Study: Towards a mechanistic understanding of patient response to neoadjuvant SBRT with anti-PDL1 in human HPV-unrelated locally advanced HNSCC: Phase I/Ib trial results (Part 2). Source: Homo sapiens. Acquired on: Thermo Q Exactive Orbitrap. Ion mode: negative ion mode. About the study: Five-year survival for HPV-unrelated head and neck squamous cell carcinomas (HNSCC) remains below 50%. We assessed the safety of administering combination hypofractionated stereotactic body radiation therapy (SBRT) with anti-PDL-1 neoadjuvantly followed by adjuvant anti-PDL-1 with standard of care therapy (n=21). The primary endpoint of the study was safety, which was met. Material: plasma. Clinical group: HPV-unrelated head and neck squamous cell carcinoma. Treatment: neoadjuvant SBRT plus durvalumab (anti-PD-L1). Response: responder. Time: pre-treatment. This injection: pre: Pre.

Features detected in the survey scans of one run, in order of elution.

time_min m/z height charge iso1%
3.47 173.029 2.1e4 - -
3.48 79.016 1.2e5 - -
3.48 135.019 1.2e5 - -
3.48 115.014 8.0e4 - -
3.48 235.073 7.6e4 - -
3.48 85.003 5.1e4 - -
3.48 109.027 3.7e4 - -
3.48 137.009 2.7e4 - -
3.48 152.009 2.4e4 - -
3.48 124.027 2.3e4 - -
3.48 83.000 2.3e4 - -
3.48 105.044 1.5e5 - -
3.48 114.008 1.5e5 - -
3.48 106.016 8.9e4 - -
3.48 168.043 7.8e4 - -
3.48 208.026 5.8e4 - -
3.48 156.038 5.4e4 - -
3.48 140.012 5.2e4 - -
3.48 149.034 4.4e4 - -
3.48 117.008 4.2e4 - -
3.48 112.998 3.5e4 - -
3.48 127.016 3.1e4 - -
3.48 188.045 2.4e4 - -
3.48 90.016 2.2e4 - -
3.50 583.256 8.1e4 1 37
3.50 106.027 3.4e4 - -
3.51 119.043 5.4e4 - -
3.51 100.022 2.4e4 - -
3.51 136.998 2.2e4 - -
3.52 160.014 9.6e4 - -
3.52 218.068 3.9e4 - -
3.52 168.019 3.3e4 - -
3.52 236.057 3.1e4 - -
3.52 213.041 3.0e4 - -
3.52 88.005 2.8e4 - -
3.52 117.032 2.7e4 - -
3.52 181.015 2.2e4 - -
3.52 251.080 2.2e4 - -
3.54 183.030 1.7e5 - -
3.54 169.014 1.5e5 - -
3.54 183.067 1.3e5 - -
3.54 160.050 1.2e5 - -
3.54 210.041 1.1e5 - -
3.54 248.069 8.0e4 - -
3.54 154.040 7.6e4 - -
3.54 219.042 6.6e4 - -
3.54 199.062 6.4e4 - -
3.54 182.010 6.2e4 - -
3.54 174.030 6.1e4 - -
3.54 226.073 5.2e4 - -
3.54 183.050 5.0e4 - -
3.54 197.034 5.0e4 - -
3.54 210.065 4.4e4 - -
3.54 227.032 4.0e4 - -
3.54 260.069 3.8e4 - -
3.54 196.038 3.7e4 - -
3.54 157.027 3.5e4 - -
3.54 131.023 3.5e4 - -
3.54 160.910 3.3e4 - -
3.54 247.048 3.3e4 - -
3.54 289.095 3.3e4 - -
3.54 236.032 3.2e4 - -
3.54 211.049 3.2e4 - -
3.54 174.005 3.0e4 - -
3.54 166.040 2.8e4 - -
3.54 205.026 2.7e4 - -
3.54 194.021 2.5e4 - -
3.54 268.095 2.3e4 - -
3.56 148.062 8.5e4 - -
3.56 288.778 5.9e4 - -
3.56 143.047 3.7e4 - -
3.56 249.089 3.6e4 - -
3.56 187.045 3.6e4 - -
3.56 193.051 3.2e4 - -
3.56 191.093 2.4e4 - -
3.56 235.048 2.3e4 - -
3.56 98.023 2.1e5 - -
3.56 225.089 2.0e5 - -
3.56 82.040 1.9e5 - -
3.56 175.061 1.9e5 - -
3.56 123.019 1.6e5 - -
3.56 160.062 1.6e5 - -
3.56 111.019 1.5e5 - -
3.56 199.073 1.5e5 - -
3.56 173.082 1.5e5 - -
3.56 134.058 1.4e5 - -
3.56 151.025 1.4e5 - -
3.56 165.041 1.4e5 - -
3.56 237.089 1.3e5 - -
3.56 187.062 1.2e5 - -
3.56 252.100 1.2e5 - -
3.56 146.071 1.2e5 - -
3.56 149.009 1.1e5 - -
3.56 96.055 1.1e5 - -
3.56 134.071 1.1e5 - -
3.56 137.046 1.0e5 - -
3.56 214.073 9.2e4 - -
3.56 188.093 8.9e4 - -
3.56 212.093 8.5e4 - -
3.56 177.077 8.4e4 - -
3.56 205.072 7.9e4 - -
3.56 227.104 7.8e4 - -
3.56 137.034 7.0e4 - -
3.56 84.008 6.2e4 - -
3.56 240.100 5.9e4 - -
3.56 179.056 5.5e4 - -
3.56 139.025 5.4e4 - -
3.56 152.045 5.2e4 - -
3.56 167.020 5.1e4 - -
3.56 75.007 4.7e4 - -
3.56 243.100 4.4e4 - -
3.56 204.088 4.4e4 - -
3.56 140.009 4.3e4 - -
3.56 134.022 4.0e4 - -
3.56 162.049 4.0e4 - -
3.56 174.049 3.8e4 - -
3.56 105.027 3.8e4 - -
3.56 197.082 3.8e4 - -
3.56 151.061 3.7e4 - -
3.56 162.053 3.4e4 - -
3.56 265.095 3.4e4 - -
3.56 840.575 3.2e4 - -
3.56 215.104 3.2e4 - -
3.56 291.111 3.2e4 - -
3.56 104.000 3.1e4 - -
3.56 380.714 2.9e4 - -
3.56 164.057 2.8e4 - -
3.56 214.109 2.7e4 - -
3.56 141.029 2.5e4 - -
3.57 196.842 2.6e4 - -
3.57 826.560 3.2e4 - -
3.57 293.127 2.8e4 - -
3.58 137.009 2.6e4 - -
3.59 174.066 3.9e4 - -
3.59 185.070 3.6e4 - -
3.59 174.053 2.9e4 - -
3.59 228.063 2.7e4 - -
3.59 238.073 2.3e4 - -
3.59 158.071 6.1e4 - -
3.59 366.268 2.6e4 - -
3.59 255.063 2.6e4 - -
3.59 199.045 2.4e4 - -
3.60 196.050 6.2e4 - -
3.60 203.057 4.5e4 - -
3.60 224.032 4.0e4 - -
3.60 275.080 3.9e4 - -
3.60 133.003 3.6e4 - -
3.60 209.046 3.3e4 - -
3.60 127.016 3.3e4 - -
3.60 197.065 3.3e4 - -
3.60 262.048 2.5e4 - -
3.60 198.061 3.5e4 - -
3.60 593.478 3.1e4 - -
3.61 114.008 1.0e5 - -
3.61 367.261 4.7e4 - -
3.61 816.574 4.0e4 - -
3.61 196.842 2.7e4 - -
3.61 511.358 2.6e4 - -
3.62 148.014 1.4e5 - -
3.62 200.093 1.2e5 - -
3.62 202.073 1.1e5 - -
3.62 121.059 5.6e4 - -
3.62 119.060 5.1e4 - -
3.62 173.009 4.7e4 - -
3.62 243.063 4.7e4 - -
3.62 249.053 3.7e4 - -
3.62 255.100 3.4e4 - -
3.62 279.075 3.2e4 - -
3.62 198.065 3.0e4 - -
3.62 230.068 2.9e4 - -
3.62 188.033 2.8e4 - -
3.62 202.109 2.7e4 - -
3.62 192.052 2.7e4 - -
3.62 188.045 2.6e4 - -
3.63 146.054 1.2e5 - -
3.63 509.361 7.2e4 - -
3.63 239.105 7.2e4 - -
3.63 264.100 6.2e4 - -
3.63 140.045 4.4e4 - -
3.63 253.809 4.2e4 - -
3.63 253.084 4.1e4 - -
3.63 279.111 4.0e4 - -
3.63 228.088 4.0e4 - -
3.63 185.065 4.0e4 - -
3.63 150.017 3.7e4 - -
3.63 159.938 3.6e4 - -
3.63 228.100 3.1e4 - -
3.63 268.095 3.0e4 - -
3.63 256.236 2.6e4 - -
3.64 106.027 4.5e4 - -
3.64 122.022 3.1e4 - -
3.65 80.024 9.6e4 - -
3.65 247.073 4.2e4 - -
3.65 193.039 3.6e4 - -
3.65 137.009 3.0e4 - -
3.65 254.116 2.8e4 - -
3.65 231.042 2.7e4 - -
3.65 121.003 1.0e5 - -
3.65 146.009 4.1e4 - -
3.65 145.022 3.5e4 - -
